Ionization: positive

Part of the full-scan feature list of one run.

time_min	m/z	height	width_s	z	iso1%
3.54	115.973	1.1e1	5	-	-
3.55	158.008	2.1e1	5	-	-
3.57	279.142	3.0e1	3	-	-
3.58	295.133	2.7e1	4	-	-
3.59	436.184	1.2e1	4	-	-
3.60	608.112	4.7e1	3	-	-
3.60	579.144	3.8e1	4	-	-
3.60	634.060	3.4e1	3	-	-
3.60	1214.219	2.5e1	2	-	-
3.60	156.975	1.2e1	4	-	-
3.61	564.157	1.5e1	3	-	-
3.64	130.163	1.2e1	3	-	-
3.66	727.199	2.7e1	4	-	-
3.66	467.123	2.4e1	4	-	-
3.67	102.011	9.4e0	4	-	-
3.68	209.158	2.2e1	2	-	-
3.68	130.010	1.1e1	10	-	-
3.68	139.024	1.0e1	10	-	-
3.69	111.988	1.3e1	18	-	-
3.70	130.970	5.1e1	29	-	-
3.70	111.022	3.0e1	54	-	-
3.70	114.975	1.2e1	7	-	-
3.71	243.060	2.7e1	4	-	-
3.71	401.165	2.6e1	3	-	-
3.72	141.963	3.7e1	23	-	-
3.74	186.959	2.9e1	5	-	-
3.76	130.968	4.4e1	5	-	-
3.76	727.189	1.1e1	3	-	-
3.77	145.936	1.3e1	8	-	-
3.78	265.160	3.5e1	3	-	-
3.79	603.143	4.8e1	7	-	-
3.79	635.069	4.6e1	5	-	-
3.79	585.165	4.5e1	4	-	-
3.79	608.614	4.3e1	3	1	26
3.79	676.071	1.5e1	5	-	-
3.79	615.147	1.4e1	5	-	-
3.79	169.982	9.3e0	6	-	-
3.80	675.097	2.5e1	4	-	-
3.80	683.075	2.4e1	4	-	-
3.80	1183.298	2.2e1	3	-	-
3.80	1214.712	1.2e1	3	-	-
3.80	605.122	1.2e1	3	-	-
3.80	339.552	1.0e1	4	-	-
3.81	338.553	4.2e1	3	-	-
3.81	925.133	1.5e1	4	2	67
3.81	924.654	1.8e1	5	-	-
3.81	114.970	9.1e0	4	-	-
3.82	317.538	1.0e1	4	-	-
3.83	727.214	4.4e1	3	-	-
3.85	338.552	2.8e1	4	-	-
3.86	1741.453	1.1e1	2	-	-
3.86	318.546	1.0e1	2	-	-
3.86	600.107	2.8e1	4	2	43
3.88	587.146	3.2e1	2	-	-
3.88	341.148	1.7e1	3	-	-
3.88	102.017	1.0e1	6	-	-
3.88	156.967	1.0e1	4	-	-
3.89	592.621	1.7e1	3	-	-
3.90	723.094	2.2e1	3	-	-
3.92	633.153	3.6e1	4	-	-
3.92	177.058	1.1e1	7	-	-
3.92	112.966	1.1e1	3	-	-
3.92	1274.242	5.0e1	2	1	73
3.92	545.045	2.2e1	4	1	41
3.92	169.982	1.2e1	4	-	-
3.92	115.970	9.1e0	6	-	-
3.93	333.043	2.1e1	4	-	-
3.93	665.581	1.1e1	2	-	-
3.95	787.222	2.9e1	3	-	-
3.97	130.970	4.3e1	8	-	-
3.97	757.218	3.5e1	5	1	34
3.97	728.224	2.6e1	2	-	-
3.98	422.167	4.2e1	2	-	-
3.98	186.960	3.1e1	8	-	-
3.98	112.020	1.4e1	6	-	-
3.99	130.011	1.2e1	10	-	-
4.01	141.964	2.9e1	11	-	-
4.02	172.000	1.2e1	5	-	-
4.02	652.812	4.5e1	4	2	95
4.02	110.023	1.2e1	7	-	-
4.02	115.965	1.1e1	7	-	-
4.03	272.115	2.6e1	3	-	-
4.03	143.964	1.0e1	4	-	-
4.05	310.039	1.8e1	3	-	-
4.06	1131.321	3.7e1	2	-	-
4.06	667.099	2.1e1	3	-	-
4.07	1521.307	2.1e1	2	-	-
4.07	1522.280	1.8e1	2	-	-
4.08	727.205	4.3e1	4	-	-
4.08	478.564	3.2e1	2	-	-
4.08	727.213	4.5e1	5	-	-
4.08	1069.125	3.3e1	3	-	-
4.08	481.987	2.4e1	3	-	-
4.10	293.073	4.3e1	3	-	-
4.10	480.005	1.1e1	3	-	-
4.10	112.965	9.2e0	5	-	-
4.11	111.020	2.7e1	4	-	-
4.12	448.108	5.2e1	2	-	-
4.12	431.102	4.1e1	3	-	-
4.12	151.043	3.9e1	3	-	-
4.12	154.996	1.2e1	6	-	-
4.13	158.008	3.0e1	9	-	-
4.13	111.024	2.6e1	5	-	-
4.13	114.975	1.5e1	6	-	-
4.15	310.044	2.5e1	2	2	24
4.15	603.105	1.9e1	4	-	-
4.15	115.967	1.1e1	6	-	-
4.15	102.018	1.1e1	3	-	-
4.15	141.058	1.0e1	4	-	-
4.16	592.121	4.3e1	3	-	-
4.16	664.077	3.8e1	6	-	-
4.16	330.552	3.1e1	4	2	42
4.16	591.610	2.5e1	2	-	-
4.16	331.558	1.3e1	5	-	-
4.17	659.092	1.6e1	4	-	-
4.17	612.177	1.4e1	5	-	-
4.19	159.107	2.1e1	2	-	-
4.21	111.021	3.0e1	7	-	-
4.21	598.190	2.4e1	2	-	-
4.22	130.010	1.3e1	6	-	-
4.22	100.511	9.1e0	8	-	-
4.23	128.955	5.1e1	41	-	-
4.24	611.167	2.2e1	7	-	-
4.24	182.971	1.2e1	5	-	-
4.24	100.511	9.1e0	8	-	-
4.24	610.270	2.7e1	3	-	-
4.26	141.963	3.9e1	10	1	15
4.27	114.974	1.0e1	4	-	-
4.28	617.153	4.6e1	4	-	-
4.28	595.379	1.1e1	3	-	-
4.29	633.125	1.7e1	3	-	-
4.29	111.989	1.6e1	10	-	-
4.30	130.013	1.3e1	5	-	-
4.30	117.937	1.0e1	10	-	-
4.31	577.167	2.2e1	5	-	-
4.31	102.016	1.3e1	9	-	-
4.33	159.966	1.1e1	3	-	-
4.34	151.042	1.1e1	4	-	-
4.37	172.003	1.2e1	3	-	-
4.38	128.953	4.5e1	7	-	-
4.38	566.174	3.0e1	4	-	-
4.39	566.163	4.8e1	5	-	-
4.39	337.058	2.8e1	2	-	-
4.39	779.196	2.3e1	4	-	-
4.39	105.037	2.2e1	3	-	-
4.39	536.240	1.6e1	3	-	-
4.39	355.103	1.3e1	3	-	-
4.39	518.214	1.1e1	5	-	-
4.40	771.219	2.9e1	2	-	-
4.40	900.135	9.1e0	3	-	-
4.41	840.138	3.9e1	3	-	-
4.41	1466.319	1.7e1	2	-	-
4.41	623.158	1.0e1	5	-	-
4.42	1303.289	3.0e1	2	-	-
4.43	340.056	2.4e1	3	-	-
4.43	657.184	1.5e1	3	-	-
4.44	171.998	1.4e1	3	-	-
4.46	128.957	3.9e1	6	-	-
4.46	158.009	2.5e1	13	-	-
4.47	579.183	3.3e1	7	-	-
4.49	112.017	1.4e1	3	-	-
4.49	115.968	1.4e1	10	-	-
4.49	110.019	1.3e1	15	-	-
4.49	172.003	1.1e1	6	-	-
4.50	736.747	1.9e1	3	-	-
4.50	111.985	1.7e1	4	-	-
4.52	801.220	3.5e1	4	-	-
4.52	158.009	2.5e1	4	-	-
4.53	682.143	1.3e1	3	-	-
4.54	186.963	3.2e1	7	-	-
4.54	111.987	2.0e1	7	-	-
4.54	102.016	1.1e1	4	-	-
4.54	114.973	9.1e0	2	-	-
4.56	154.998	1.3e1	8	-	-
4.57	757.212	5.0e1	4	-	-
4.57	609.179	1.8e1	3	-	-
4.59	145.937	1.6e1	6	-	-
4.60	141.964	3.6e1	13	-	-
4.61	112.018	1.9e1	8	-	-
4.62	128.955	5.1e1	19	-	-
4.62	158.006	2.3e1	7	-	-
4.62	182.982	1.1e1	5	-	-
4.63	370.244	3.2e1	3	-	-
4.63	581.149	2.2e1	4	-	-
4.63	112.961	1.6e1	8	-	-
4.64	137.066	2.1e1	4	-	-
4.64	543.188	1.8e1	4	1	33
4.64	670.165	1.5e1	3	-	-
4.66	186.961	3.5e1	5	-	-
4.67	609.193	2.6e1	4	-	-
4.67	111.991	1.2e1	6	-	-
4.70	577.162	2.8e1	17	-	-
4.72	102.018	1.6e1	6	-	-
4.72	316.050	1.4e1	4	-	-
4.73	129.137	1.0e1	2	-	-
4.74	172.003	1.0e1	7	-	-
4.74	655.190	3.8e1	4	1	37
4.74	186.961	3.0e1	4	-	-
4.74	100.510	1.3e1	9	-	-
4.76	130.973	5.2e1	8	-	-
